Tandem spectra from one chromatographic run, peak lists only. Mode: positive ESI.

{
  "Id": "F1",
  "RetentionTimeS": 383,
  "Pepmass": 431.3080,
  "ms2": [[429.315, 100], [428.299, 72], [219.124, 71], [429.203, 71], [236.077, 69], [144.069, 65], [311.303, 65], [378.061, 65], [221.133, 64], [410.210, 63], [177.109, 62], [161.060, 60], [338.369, 60], [414.263, 58], [186.922, 57], [133.083, 54], [329.184, 52], [428.259, 52]]
}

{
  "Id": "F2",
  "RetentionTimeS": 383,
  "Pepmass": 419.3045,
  "ms2": [[329.191, 100], [417.205, 87], [177.110, 77], [239.148, 71], [329.683, 65], [332.025, 58], [333.163, 58], [387.249, 58], [397.238, 58], [416.711, 58], [265.072, 56], [217.069, 55], [348.846, 53], [294.142, 52], [320.218, 52], [417.795, 51], [231.149, 50], [390.039, 49]]
}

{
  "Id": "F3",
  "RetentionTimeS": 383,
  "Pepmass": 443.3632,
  "ms2": [[441.317, 100], [315.176, 25], [441.260, 21], [409.265, 18], [441.773, 13], [410.267, 13], [215.147, 12], [387.245, 12], [135.093, 12], [204.891, 11], [351.688, 11], [165.091, 11], [266.178, 11], [291.230, 10], [243.206, 10], [415.167, 10], [210.040, 9], [322.706, 9]]
}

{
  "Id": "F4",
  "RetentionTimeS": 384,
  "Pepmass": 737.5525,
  "ms2": [[392.014, 100], [135.000, 97], [227.967, 90], [601.280, 80], [426.307, 77], [421.186, 72], [320.222, 70], [142.074, 69], [583.348, 67], [398.142, 66], [226.953, 64], [735.474, 64], [559.306, 62], [297.233, 61], [707.584, 59], [288.223, 57], [401.162, 57], [666.794, 57]]
}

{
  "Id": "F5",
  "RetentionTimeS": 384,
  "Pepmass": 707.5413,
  "ms2": [[705.481, 100], [703.530, 68], [704.536, 68]]
}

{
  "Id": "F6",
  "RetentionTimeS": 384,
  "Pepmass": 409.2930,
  "ms2": [[371.177, 100], [406.749, 97], [407.259, 75], [406.262, 69], [265.168, 63], [318.696, 63], [307.176, 54], [233.068, 51], [221.135, 50], [388.209, 46], [199.122, 44], [398.281, 44], [325.278, 43], [373.189, 42], [188.099, 42], [189.048, 42], [208.945, 42], [253.078, 42]]
}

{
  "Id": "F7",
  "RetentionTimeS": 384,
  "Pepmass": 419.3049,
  "ms2": [[239.147, 100], [387.258, 65], [387.747, 39], [295.153, 36], [133.081, 36], [333.173, 32], [330.185, 31], [144.073, 28], [212.864, 28], [286.984, 28], [395.248, 27], [183.218, 27], [144.052, 26], [188.099, 26], [240.152, 26], [355.116, 26], [127.032, 24], [339.098, 24]]
}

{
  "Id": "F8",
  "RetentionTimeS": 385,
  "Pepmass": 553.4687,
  "ms2": [[551.354, 100], [177.109, 18], [221.138, 17], [133.082, 11], [371.224, 9], [291.204, 8], [271.255, 8], [507.970, 7], [133.101, 7], [420.896, 7], [551.819, 7], [397.749, 6], [227.234, 6], [316.277, 6], [206.816, 6], [214.916, 6], [89.058, 6], [179.120, 6]]
}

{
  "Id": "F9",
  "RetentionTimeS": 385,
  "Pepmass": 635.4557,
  "ms2": [[633.406, 100], [114.057, 63], [559.330, 54], [136.038, 53], [528.187, 52], [312.139, 47], [462.166, 47], [246.842, 46], [189.163, 44], [265.104, 43], [499.127, 42], [502.261, 42], [581.197, 42], [567.190, 41], [591.375, 41], [421.754, 40], [380.157, 39], [590.770, 37]]
}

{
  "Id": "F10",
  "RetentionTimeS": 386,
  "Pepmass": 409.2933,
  "ms2": [[406.754, 100], [177.116, 82], [407.755, 51], [353.224, 50], [327.929, 48], [407.783, 48], [407.341, 46], [348.954, 46], [204.143, 44], [343.226, 44], [342.861, 43], [398.778, 41], [276.932, 39], [385.207, 38], [407.232, 38], [368.085, 37], [371.150, 37], [268.805, 36]]
}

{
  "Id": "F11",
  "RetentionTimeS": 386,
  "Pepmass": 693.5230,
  "ms2": [[565.088, 100], [567.186, 96], [232.088, 92], [380.258, 92], [224.913, 91], [642.071, 89], [164.069, 87], [288.931, 87], [517.230, 87], [460.145, 85], [559.373, 85], [689.521, 85], [313.110, 81], [615.966, 81], [324.894, 79], [471.032, 79], [558.794, 79], [646.320, 77]]
}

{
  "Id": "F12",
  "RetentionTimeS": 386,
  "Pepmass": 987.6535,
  "ms2": [[660.355, 100], [732.359, 97], [321.067, 89], [456.234, 86], [535.854, 86], [421.252, 75], [386.181, 73], [439.288, 73], [729.409, 73], [825.529, 72], [348.092, 70], [530.646, 70], [791.493, 69], [659.369, 67], [313.267, 66], [351.211, 66], [733.360, 66], [590.959, 62]]
}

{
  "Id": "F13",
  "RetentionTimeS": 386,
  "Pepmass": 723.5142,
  "ms2": [[432.813, 100], [679.415, 98], [537.246, 95], [115.039, 93], [372.252, 91], [183.091, 89], [652.355, 86], [671.134, 84], [319.232, 80], [574.327, 79], [639.386, 79], [241.190, 77], [447.191, 75], [566.470, 75], [588.866, 75], [533.263, 73], [390.082, 68], [570.798, 68]]
}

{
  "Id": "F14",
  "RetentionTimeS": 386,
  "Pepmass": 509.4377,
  "ms2": [[507.327, 100], [177.112, 26], [475.303, 17], [380.218, 17], [327.196, 15], [328.203, 13], [506.298, 13], [133.083, 12], [311.194, 9], [436.992, 9], [452.742, 9], [422.151, 9], [375.231, 8], [134.087, 8], [140.079, 8], [346.234, 8], [209.098, 8], [472.316, 7]]
}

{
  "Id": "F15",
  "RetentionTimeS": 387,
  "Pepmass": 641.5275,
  "ms2": [[133.084, 100], [177.110, 61], [575.409, 56], [459.276, 52], [221.137, 50], [639.406, 39], [460.285, 38], [315.291, 35], [353.217, 30], [183.207, 29], [397.245, 29], [271.263, 26], [272.260, 24], [421.361, 23], [576.416, 21], [309.181, 20], [309.231, 19], [127.160, 17]]
}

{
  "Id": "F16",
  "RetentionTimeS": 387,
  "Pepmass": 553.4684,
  "ms2": [[551.353, 100], [371.226, 52], [133.084, 35], [177.112, 33], [521.766, 20], [221.139, 18], [327.204, 16], [111.117, 15], [227.232, 15], [265.167, 13], [271.262, 12], [445.844, 12], [486.337, 12], [309.182, 11], [454.823, 11], [60.888, 10], [509.406, 10], [221.161, 10]]
}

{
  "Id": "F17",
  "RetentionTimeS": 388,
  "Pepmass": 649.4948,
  "ms2": [[614.307, 100], [249.133, 96], [331.213, 96], [135.000, 94], [406.196, 89], [647.468, 89], [422.044, 81], [208.134, 79], [346.112, 77], [419.175, 77], [253.183, 76], [551.665, 76], [198.088, 74], [415.235, 74], [558.224, 74], [253.043, 72], [391.309, 72], [443.180, 72]]
}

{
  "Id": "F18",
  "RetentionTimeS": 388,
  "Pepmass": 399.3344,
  "ms2": [[397.294, 100], [365.234, 48], [263.129, 43], [271.152, 42], [247.198, 41], [353.894, 38], [166.092, 29], [120.084, 28], [318.081, 28], [325.134, 26], [296.132, 25], [357.110, 25], [207.099, 25], [380.301, 25], [397.241, 25], [207.174, 24], [306.977, 23], [307.678, 23]]
}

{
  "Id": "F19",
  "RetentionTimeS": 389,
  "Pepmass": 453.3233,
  "ms2": [[351.198, 100], [442.301, 55], [450.810, 44], [451.285, 33], [450.285, 29], [166.097, 27], [155.099, 24], [254.137, 24], [133.106, 22], [416.295, 22], [446.252, 22], [190.026, 22], [393.213, 22], [127.144, 21], [431.096, 21], [221.049, 21], [243.153, 20], [271.248, 20]]
}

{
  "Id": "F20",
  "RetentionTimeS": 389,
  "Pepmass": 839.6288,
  "ms2": [[836.623, 100], [835.619, 71], [774.706, 57], [663.812, 52], [837.629, 51], [443.260, 51], [566.899, 51], [707.510, 48], [564.856, 47], [401.035, 46], [491.314, 46], [691.618, 45], [133.081, 44], [462.154, 44], [226.944, 43], [618.863, 43], [708.474, 43], [555.449, 42]]
}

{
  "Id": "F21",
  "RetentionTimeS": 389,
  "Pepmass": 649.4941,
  "ms2": [[241.140, 100], [246.142, 82], [646.485, 80], [405.142, 75], [647.276, 72], [426.246, 68], [555.125, 66], [231.088, 65], [639.501, 65], [486.166, 62], [517.311, 62], [591.205, 62], [625.481, 62], [275.205, 61], [127.046, 58], [146.100, 58], [302.205, 56], [532.656, 56]]
}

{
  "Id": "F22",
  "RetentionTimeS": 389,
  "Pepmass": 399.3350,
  "ms2": [[397.291, 100], [365.241, 82], [365.736, 31], [119.085, 31], [359.159, 25], [133.090, 23], [121.065, 22], [167.091, 20], [394.212, 20], [188.105, 19], [303.185, 19], [233.126, 18], [378.673, 17], [397.222, 17], [397.252, 17], [268.087, 17], [113.134, 16], [184.119, 16]]
}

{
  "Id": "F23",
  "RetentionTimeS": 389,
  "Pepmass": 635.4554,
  "ms2": [[633.414, 100], [371.246, 29], [215.089, 28], [525.222, 28], [206.121, 27], [453.767, 26], [568.480, 24], [309.147, 23], [138.093, 23], [616.074, 23], [561.181, 22], [590.296, 22], [259.050, 22], [598.467, 21], [442.196, 20], [617.671, 20], [633.902, 20], [362.228, 20]]
}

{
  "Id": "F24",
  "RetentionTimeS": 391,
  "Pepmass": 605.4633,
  "ms2": [[213.263, 100], [347.237, 100], [285.234, 93], [562.192, 93], [349.196, 89], [296.188, 87], [534.215, 87], [427.015, 85], [409.191, 83], [490.261, 83], [552.040, 83], [315.132, 81], [587.404, 80], [221.052, 78], [245.144, 78], [274.935, 76], [533.355, 76], [188.920, 72]]
}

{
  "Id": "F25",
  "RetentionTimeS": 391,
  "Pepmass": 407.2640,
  "ms2": [[367.179, 100], [177.112, 93], [293.128, 85], [251.091, 82], [133.082, 81], [318.693, 78], [307.173, 60], [195.068, 51], [349.167, 47], [146.093, 42], [331.150, 42], [398.227, 40], [190.114, 38], [144.079, 37], [256.086, 37], [277.104, 35], [309.189, 35], [251.116, 34]]
}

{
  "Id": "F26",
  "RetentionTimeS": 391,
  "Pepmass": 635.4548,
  "ms2": [[633.409, 100], [633.329, 68], [551.040, 24], [110.014, 24], [591.382, 24], [609.395, 24], [321.292, 23], [633.246, 23], [393.166, 22], [294.891, 21], [126.087, 20], [524.826, 20], [233.065, 20], [318.195, 20], [340.210, 20], [601.076, 19], [617.405, 19], [632.290, 19]]
}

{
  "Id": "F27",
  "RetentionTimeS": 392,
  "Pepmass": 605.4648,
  "ms2": [[275.193, 100], [569.738, 50], [603.314, 47], [431.100, 46], [338.230, 45], [452.115, 45], [292.081, 44], [409.343, 42], [151.112, 41], [382.326, 41], [189.018, 39], [322.198, 38], [430.807, 38], [546.875, 37], [381.282, 36], [507.754, 36], [302.277, 35], [430.943, 35]]
}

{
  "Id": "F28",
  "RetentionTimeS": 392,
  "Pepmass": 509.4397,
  "ms2": [[507.327, 100], [380.215, 60], [327.198, 30], [465.377, 14], [315.291, 13], [381.223, 13], [221.136, 12], [358.245, 12], [167.140, 12], [133.083, 11], [134.091, 10], [483.788, 10], [381.284, 10], [443.339, 9], [326.172, 9], [489.731, 9], [177.111, 8], [370.196, 8]]
}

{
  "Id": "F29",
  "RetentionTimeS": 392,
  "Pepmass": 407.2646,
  "ms2": [[177.109, 100], [133.081, 71], [189.040, 71], [318.194, 65], [367.176, 61], [252.098, 54], [221.142, 46], [293.125, 46], [384.746, 44], [368.178, 43], [168.105, 43], [265.166, 42], [309.187, 40], [169.052, 38], [307.173, 38], [318.692, 38], [349.171, 37], [189.103, 36]]
}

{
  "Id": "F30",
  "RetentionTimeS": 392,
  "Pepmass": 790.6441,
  "ms2": [[178.114, 100], [275.202, 86], [177.106, 68], [249.117, 68], [175.091, 67], [677.175, 64], [303.129, 60], [367.253, 59], [113.130, 58], [579.467, 57], [252.917, 56], [263.144, 56], [584.965, 56], [773.563, 56], [133.084, 53], [229.216, 53], [269.160, 53], [352.207, 53]]
}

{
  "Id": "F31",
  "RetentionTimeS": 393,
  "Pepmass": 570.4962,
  "ms2": [[553.430, 100], [554.434, 46], [371.229, 36], [177.110, 21], [133.084, 21], [315.286, 17], [221.136, 15], [567.259, 15], [113.129, 10], [327.201, 10], [372.222, 10], [178.114, 10], [256.073, 10], [271.256, 10], [204.062, 9], [424.217, 9], [458.247, 9], [425.225, 8]]
}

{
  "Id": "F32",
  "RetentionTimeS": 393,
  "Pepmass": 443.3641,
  "ms2": [[441.318, 100], [409.769, 64], [409.266, 45], [417.248, 32], [293.136, 24], [331.369, 17], [419.224, 17], [418.244, 16], [315.186, 16], [133.083, 16], [199.118, 16], [418.751, 16], [210.112, 15], [407.747, 14], [97.096, 14], [211.114, 14], [257.189, 14], [235.099, 14]]
}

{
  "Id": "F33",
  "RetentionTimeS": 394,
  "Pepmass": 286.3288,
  "ms2": [[284.330, 100], [189.043, 62], [282.146, 60], [183.971, 56], [252.054, 55], [215.074, 49], [220.932, 49], [274.344, 48], [99.985, 45], [268.294, 43], [284.219, 39], [284.295, 39]]
}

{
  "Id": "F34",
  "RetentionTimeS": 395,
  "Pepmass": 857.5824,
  "ms2": [[811.480, 100], [812.482, 54], [855.533, 49], [813.474, 46], [725.440, 41], [709.438, 37], [497.309, 34], [854.593, 28], [498.311, 28], [556.242, 28], [373.116, 28], [665.426, 28], [708.436, 28], [795.544, 26], [743.463, 24], [753.455, 23], [377.262, 23], [839.506, 22]]
}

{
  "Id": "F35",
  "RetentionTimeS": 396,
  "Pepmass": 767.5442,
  "ms2": [[313.269, 100], [765.501, 89], [561.404, 70], [288.925, 63], [263.942, 57], [146.110, 56], [363.924, 56], [437.230, 52], [735.437, 52], [547.355, 51], [273.175, 49], [274.879, 48], [233.065, 47], [181.123, 46], [601.154, 46], [739.518, 46], [765.015, 46], [310.191, 45]]
}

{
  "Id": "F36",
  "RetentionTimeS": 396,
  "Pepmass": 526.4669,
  "ms2": [[509.402, 100], [510.405, 30], [133.084, 21], [327.199, 21], [177.112, 16], [221.138, 7], [414.210, 7], [328.198, 7], [265.160, 7], [465.390, 7], [508.421, 7], [181.198, 7], [315.290, 7], [511.401, 6], [239.141, 5], [470.199, 5], [286.125, 5], [432.444, 5]]
}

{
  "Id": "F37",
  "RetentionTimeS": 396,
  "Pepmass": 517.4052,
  "ms2": [[351.905, 100], [402.199, 93], [296.187, 88], [474.234, 83], [353.213, 82], [514.427, 78], [371.173, 75], [471.269, 73], [414.328, 72], [102.970, 70], [281.976, 68], [371.254, 68], [233.056, 67], [397.051, 67], [454.149, 67], [495.231, 67], [497.399, 67], [362.149, 65]]
}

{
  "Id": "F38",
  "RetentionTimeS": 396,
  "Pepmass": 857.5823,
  "ms2": [[811.479, 100], [812.486, 84], [497.300, 57], [795.550, 42], [725.431, 27], [855.551, 25], [813.482, 24], [854.555, 24], [373.109, 23], [708.437, 22], [569.320, 21], [498.314, 19], [854.516, 17], [167.073, 17], [340.224, 16], [109.102, 15], [301.099, 15], [337.166, 15]]
}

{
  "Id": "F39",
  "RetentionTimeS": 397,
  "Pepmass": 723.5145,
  "ms2": [[721.506, 100], [679.422, 86], [561.417, 60], [721.468, 59], [663.463, 48], [680.432, 41], [362.232, 39], [323.221, 37], [539.740, 37], [285.250, 36], [370.196, 36], [558.432, 36], [231.067, 34], [214.919, 34], [343.241, 34], [666.743, 32], [679.181, 32], [313.269, 31]]
}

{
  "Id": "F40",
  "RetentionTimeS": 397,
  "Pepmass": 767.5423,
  "ms2": [[765.512, 100], [723.452, 80], [177.109, 72], [427.068, 69], [277.111, 61], [679.435, 60], [737.787, 60], [360.224, 59], [695.712, 59], [298.170, 53], [679.752, 52], [288.084, 51], [384.259, 51], [114.055, 50], [530.179, 50], [700.793, 50], [226.957, 49], [633.396, 49]]
}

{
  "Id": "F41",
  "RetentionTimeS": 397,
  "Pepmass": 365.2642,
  "ms2": [[362.732, 100], [363.244, 75], [362.232, 57], [177.108, 55], [363.169, 46], [287.314, 43], [220.127, 38], [157.094, 34], [131.072, 31], [144.093, 31], [253.212, 31], [301.147, 31], [250.098, 30], [340.224, 30], [243.921, 29], [274.170, 29], [275.067, 29], [133.085, 27]]
}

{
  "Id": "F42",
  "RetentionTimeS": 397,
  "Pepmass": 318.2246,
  "ms2": [[277.099, 100], [253.107, 96], [227.102, 94], [241.988, 89], [316.233, 89], [244.120, 85], [233.066, 83], [225.059, 80], [257.965, 80], [296.187, 80], [207.053, 78], [298.910, 78], [216.082, 76], [284.948, 74], [205.089, 72], [250.146, 70], [145.017, 67], [215.916, 67]]
}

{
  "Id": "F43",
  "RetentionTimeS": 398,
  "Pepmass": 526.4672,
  "ms2": [[509.402, 100], [510.406, 42], [327.200, 24], [271.262, 20], [133.085, 13], [315.290, 13], [177.110, 12], [313.280, 12], [227.237, 8], [94.001, 7], [258.199, 7], [330.902, 7], [221.123, 7], [215.165, 7], [341.875, 7], [421.346, 7], [461.401, 7], [309.196, 6]]
}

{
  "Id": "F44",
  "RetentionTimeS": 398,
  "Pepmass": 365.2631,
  "ms2": [[363.247, 100], [362.230, 46], [177.112, 34], [286.305, 33], [362.735, 29], [188.105, 20], [241.199, 16], [146.088, 16], [309.189, 16], [218.273, 15], [133.099, 15], [327.194, 15], [220.018, 14], [363.742, 14], [345.664, 13], [271.127, 12], [316.692, 12], [189.043, 12]]
}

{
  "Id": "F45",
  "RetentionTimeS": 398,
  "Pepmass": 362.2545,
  "ms2": [[340.213, 100], [205.096, 74], [189.036, 69], [286.301, 65], [111.071, 55], [351.118, 54], [321.116, 51], [155.097, 50], [199.129, 50], [325.195, 48], [145.019, 47], [250.114, 47], [296.198, 46], [309.676, 46], [125.133, 43], [337.155, 43], [179.162, 41], [196.088, 41]]
}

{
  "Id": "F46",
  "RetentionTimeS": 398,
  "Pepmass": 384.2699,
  "ms2": [[362.726, 100], [293.149, 84], [362.238, 84], [277.096, 61], [249.929, 60], [263.105, 59], [156.894, 58], [381.704, 57], [155.096, 54], [124.075, 53], [285.106, 53], [342.173, 53], [259.084, 52], [215.989, 50], [373.878, 50], [183.202, 49], [199.123, 49], [293.129, 49]]
}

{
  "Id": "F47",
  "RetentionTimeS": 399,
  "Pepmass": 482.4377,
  "ms2": [[465.376, 100], [466.375, 54], [283.174, 42], [271.264, 21], [461.273, 21], [335.188, 18], [467.378, 16], [410.762, 14], [207.119, 14], [168.083, 12], [428.740, 12], [471.252, 12], [266.210, 12], [329.914, 11], [240.140, 11], [348.211, 11], [133.086, 11], [177.109, 11]]
}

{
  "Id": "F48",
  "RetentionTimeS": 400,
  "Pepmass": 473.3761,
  "ms2": [[471.218, 100], [166.087, 90], [247.102, 90], [409.783, 90], [300.133, 87], [373.209, 87], [188.103, 82], [135.051, 80], [269.736, 80], [409.263, 80], [253.082, 78], [210.115, 77], [263.099, 77], [162.057, 73], [314.119, 73], [419.232, 73], [251.160, 70], [341.227, 70]]
}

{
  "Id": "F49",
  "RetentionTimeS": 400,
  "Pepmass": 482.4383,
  "ms2": [[465.377, 100], [283.173, 46], [177.110, 38], [466.380, 37], [332.131, 23], [133.084, 19], [284.181, 19], [467.379, 16], [429.247, 15], [471.239, 13], [316.324, 12], [475.045, 12], [452.980, 12], [461.282, 12], [142.055, 11], [479.223, 11], [369.909, 11], [461.804, 10]]
}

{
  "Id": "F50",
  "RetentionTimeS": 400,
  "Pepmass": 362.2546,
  "ms2": [[340.214, 100], [286.312, 61], [257.173, 60], [249.105, 58], [360.143, 51], [161.067, 50], [146.095, 49], [340.173, 43], [221.138, 40], [295.106, 39], [177.207, 37], [271.131, 37], [121.098, 35], [277.114, 35], [224.958, 34], [259.077, 34], [338.139, 34], [360.234, 34]]
}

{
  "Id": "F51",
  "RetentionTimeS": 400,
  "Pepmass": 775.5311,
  "ms2": [[707.492, 100], [708.495, 53], [709.495, 14], [773.564, 12], [270.330, 10], [771.464, 9], [362.729, 9], [497.288, 9], [708.980, 8], [133.086, 8], [183.213, 8], [484.198, 8], [127.144, 8], [160.117, 7], [710.500, 7], [205.148, 7], [499.946, 7], [362.225, 7]]
}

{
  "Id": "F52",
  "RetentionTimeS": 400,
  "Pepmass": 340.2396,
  "ms2": [[321.116, 100], [233.070, 80], [296.191, 71], [196.082, 70], [332.189, 65], [133.104, 64], [252.120, 63], [219.072, 62], [205.870, 60], [195.138, 59], [155.102, 57], [205.091, 57], [234.920, 57], [258.938, 56], [213.059, 55], [258.288, 54], [303.115, 54], [318.206, 52]]
}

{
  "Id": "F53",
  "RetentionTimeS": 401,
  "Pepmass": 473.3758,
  "ms2": [[373.210, 100], [197.034, 62], [293.065, 59], [380.127, 54], [166.115, 52], [286.348, 52], [203.765, 48], [318.711, 48], [363.146, 47], [331.163, 46], [464.294, 45], [383.273, 44], [330.931, 42], [262.831, 41], [407.032, 41], [455.194, 41], [163.968, 40], [213.036, 39]]
}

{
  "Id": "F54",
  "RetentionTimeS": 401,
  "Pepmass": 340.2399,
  "ms2": [[189.040, 100], [251.075, 51], [233.072, 38], [227.105, 33], [301.168, 30], [139.052, 29], [318.706, 29], [310.159, 28], [320.992, 27], [318.206, 26], [215.066, 26], [303.112, 26], [321.126, 26], [133.079, 25], [183.078, 25], [254.233, 25], [299.161, 25], [249.115, 24]]
}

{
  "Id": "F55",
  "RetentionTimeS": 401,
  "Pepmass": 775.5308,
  "ms2": [[707.488, 100], [708.495, 46], [773.559, 24], [772.491, 16], [709.494, 15], [707.570, 14], [771.483, 14], [710.503, 12], [729.485, 10], [666.451, 10], [500.787, 10], [640.227, 10], [315.289, 9], [121.102, 9], [529.327, 9], [141.163, 9], [177.113, 9], [598.229, 9]]
}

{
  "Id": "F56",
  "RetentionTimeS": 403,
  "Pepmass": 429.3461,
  "ms2": [[133.086, 100], [177.109, 73], [315.291, 60], [362.918, 59], [286.091, 57], [361.210, 56], [204.052, 55], [357.028, 55], [351.670, 53], [221.138, 51], [300.140, 50], [226.950, 49], [155.096, 48], [173.053, 46], [233.073, 46], [329.181, 45], [313.202, 45], [154.080, 44]]
}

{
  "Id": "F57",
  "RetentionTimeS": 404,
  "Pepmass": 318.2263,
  "ms2": [[227.105, 100], [183.077, 88], [233.069, 87], [145.012, 65], [189.040, 52], [268.120, 49], [264.133, 48], [296.194, 48], [277.103, 46], [215.051, 39], [251.069, 39], [224.286, 38], [241.171, 38], [161.062, 37], [240.983, 37], [162.036, 36], [316.233, 36], [237.081, 35]]
}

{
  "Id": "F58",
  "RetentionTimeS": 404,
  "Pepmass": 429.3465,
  "ms2": [[188.102, 100], [199.126, 72], [225.062, 70], [232.127, 69], [124.071, 60], [221.138, 60], [368.322, 59], [294.159, 56], [241.187, 55], [254.140, 54], [161.052, 51], [329.681, 51], [183.205, 50], [243.113, 50], [373.174, 48], [402.251, 48], [165.882, 47], [189.041, 47]]
}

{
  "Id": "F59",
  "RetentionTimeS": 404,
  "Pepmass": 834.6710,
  "ms2": [[313.272, 100], [831.463, 54], [507.405, 53], [748.077, 38], [392.917, 36], [161.133, 35], [375.230, 35], [353.220, 33], [724.563, 32], [725.335, 32], [768.481, 32], [606.484, 31], [269.172, 31], [367.177, 31], [787.355, 31], [175.146, 30], [414.216, 30], [619.190, 30]]
}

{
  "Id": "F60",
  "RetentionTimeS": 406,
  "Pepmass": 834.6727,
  "ms2": [[831.493, 100], [374.227, 99], [587.470, 98], [346.229, 92], [158.960, 87], [375.233, 86], [509.402, 77], [365.124, 73], [278.175, 72], [751.505, 66], [832.752, 65], [164.103, 64], [810.158, 64], [356.926, 63], [597.319, 63], [507.399, 61], [519.133, 60], [679.507, 60]]
}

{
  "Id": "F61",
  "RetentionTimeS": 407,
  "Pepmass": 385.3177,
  "ms2": [[221.139, 100], [133.085, 87], [155.097, 77], [177.110, 64], [207.051, 59], [131.068, 57], [353.673, 47], [189.046, 43], [296.691, 39], [323.242, 37], [363.146, 37], [152.058, 36], [196.208, 36], [253.938, 35], [268.926, 35], [255.077, 34], [284.176, 33], [365.730, 33]]
}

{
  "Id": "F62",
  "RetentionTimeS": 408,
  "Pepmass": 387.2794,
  "ms2": [[385.290, 100], [133.085, 25], [177.110, 20], [385.242, 18], [384.747, 14], [384.241, 12], [385.750, 12], [221.138, 9], [296.181, 8], [385.178, 7], [131.070, 6], [369.315, 5], [127.144, 5], [368.131, 5], [144.079, 5], [216.068, 5], [199.124, 5], [183.210, 4]]
}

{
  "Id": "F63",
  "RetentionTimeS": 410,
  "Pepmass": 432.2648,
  "ms2": [[430.239, 100], [136.073, 66], [399.263, 64], [273.896, 63], [369.216, 63], [429.746, 63], [149.132, 60], [267.078, 60], [359.736, 58], [241.069, 56], [323.740, 56], [135.009, 55], [212.212, 55], [383.362, 55], [399.323, 55], [370.146, 54], [176.030, 53], [223.096, 53]]
}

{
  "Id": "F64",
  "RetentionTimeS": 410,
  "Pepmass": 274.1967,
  "ms2": [[189.042, 100], [161.064, 68], [272.290, 53], [207.055, 38], [183.078, 36], [99.012, 35], [145.020, 34], [147.018, 32], [139.049, 32], [183.172, 31], [209.184, 30], [231.052, 28], [271.071, 28], [88.874, 27], [233.069, 25], [159.033, 24], [100.996, 24], [260.092, 24]]
}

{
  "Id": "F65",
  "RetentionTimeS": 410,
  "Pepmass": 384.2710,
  "ms2": [[382.270, 100], [227.100, 28], [368.307, 27], [243.181, 24], [110.070, 20], [285.154, 20], [362.729, 19], [375.990, 19], [149.093, 18], [296.180, 18], [360.178, 18], [382.700, 18], [251.085, 16], [321.132, 16], [350.298, 16], [271.123, 15], [340.217, 15], [293.139, 15]]
}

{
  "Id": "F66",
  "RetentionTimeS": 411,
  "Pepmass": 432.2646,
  "ms2": [[226.948, 100], [430.718, 74], [430.313, 66], [365.223, 58], [419.953, 57], [263.131, 52], [351.147, 52], [323.249, 51], [301.121, 49], [144.892, 48], [365.162, 48], [201.165, 46], [336.281, 45], [429.751, 45], [361.134, 44], [245.134, 43], [295.126, 43], [344.130, 43]]
}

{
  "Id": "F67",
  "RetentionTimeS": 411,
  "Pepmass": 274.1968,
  "ms2": [[161.062, 100], [252.082, 81], [189.038, 77], [233.065, 73], [251.075, 69], [183.083, 55], [212.098, 54], [181.040, 45], [155.097, 44], [152.048, 40], [191.166, 39], [225.193, 39], [237.084, 39], [136.973, 37], [160.126, 35], [272.289, 35], [195.954, 35], [158.960, 34]]
}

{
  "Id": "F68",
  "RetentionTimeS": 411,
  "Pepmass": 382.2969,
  "ms2": [[100.076, 100], [321.120, 100], [326.179, 93], [189.041, 91], [363.259, 91], [279.145, 89], [348.177, 84], [156.065, 82], [154.050, 80], [269.144, 80], [277.099, 80], [380.235, 78], [233.065, 76], [240.238, 76], [190.078, 75], [208.051, 75], [277.061, 73], [280.174, 73]]
}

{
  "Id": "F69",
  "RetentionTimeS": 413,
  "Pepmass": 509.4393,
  "ms2": [[327.199, 100], [177.111, 64], [133.084, 56], [328.202, 34], [221.133, 29], [315.289, 29], [183.210, 18], [271.262, 15], [283.172, 13], [465.372, 12], [507.323, 11], [316.292, 11], [178.110, 10], [329.211, 10], [239.148, 9], [272.262, 9], [228.235, 8], [113.132, 8]]
}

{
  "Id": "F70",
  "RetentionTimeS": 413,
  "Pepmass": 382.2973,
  "ms2": [[271.117, 100], [180.061, 85], [145.014, 83], [277.104, 74], [252.133, 69], [367.284, 69], [127.147, 68], [158.108, 66], [179.141, 66], [209.121, 66], [135.114, 65], [208.097, 65], [305.901, 65], [362.236, 65], [380.220, 63], [349.084, 57], [324.331, 55], [363.954, 55]]
}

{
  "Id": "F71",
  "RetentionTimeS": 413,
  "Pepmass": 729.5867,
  "ms2": [[663.463, 100], [664.470, 30], [727.468, 26], [177.108, 17], [133.083, 15], [315.289, 14], [725.471, 14], [451.726, 12], [547.319, 12], [676.755, 12], [265.170, 11], [271.166, 10], [309.185, 9], [397.249, 9], [616.337, 9], [566.110, 9], [665.470, 9], [530.335, 9]]
}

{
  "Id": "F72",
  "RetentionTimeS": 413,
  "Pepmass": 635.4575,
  "ms2": [[633.452, 100], [591.374, 17], [226.949, 14], [592.387, 11], [233.065, 11], [564.979, 11], [430.918, 10], [626.702, 10], [504.330, 9], [558.822, 9], [599.239, 9], [145.110, 8], [414.944, 8], [349.184, 8], [415.272, 8], [433.185, 8], [545.819, 8], [189.043, 8]]
}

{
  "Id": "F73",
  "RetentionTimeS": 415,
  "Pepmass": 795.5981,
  "ms2": [[663.466, 100], [793.488, 91], [222.181, 65], [262.143, 64], [491.288, 64], [792.462, 64], [622.399, 63], [374.255, 62], [432.227, 62], [115.096, 61], [724.891, 58], [221.046, 57], [381.260, 57], [288.926, 56], [348.285, 56], [600.924, 56], [791.600, 56], [532.808, 54]]
}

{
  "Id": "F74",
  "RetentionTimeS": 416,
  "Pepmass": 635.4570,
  "ms2": [[633.457, 100], [591.383, 9], [287.166, 7], [366.377, 7], [633.683, 6], [382.260, 6], [371.231, 6], [312.079, 6], [340.716, 6], [616.302, 6], [165.096, 6], [201.046, 6], [338.135, 6], [381.653, 6], [472.268, 6], [564.303, 5], [445.811, 5], [571.131, 5]]
}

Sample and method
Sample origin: Cyanobacteria
MS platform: maXis
Preparation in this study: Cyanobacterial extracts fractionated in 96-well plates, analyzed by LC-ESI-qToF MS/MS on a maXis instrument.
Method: LC-ESI-qToF MS/MS, maXis
Dataset: Cyanobacteria
Repository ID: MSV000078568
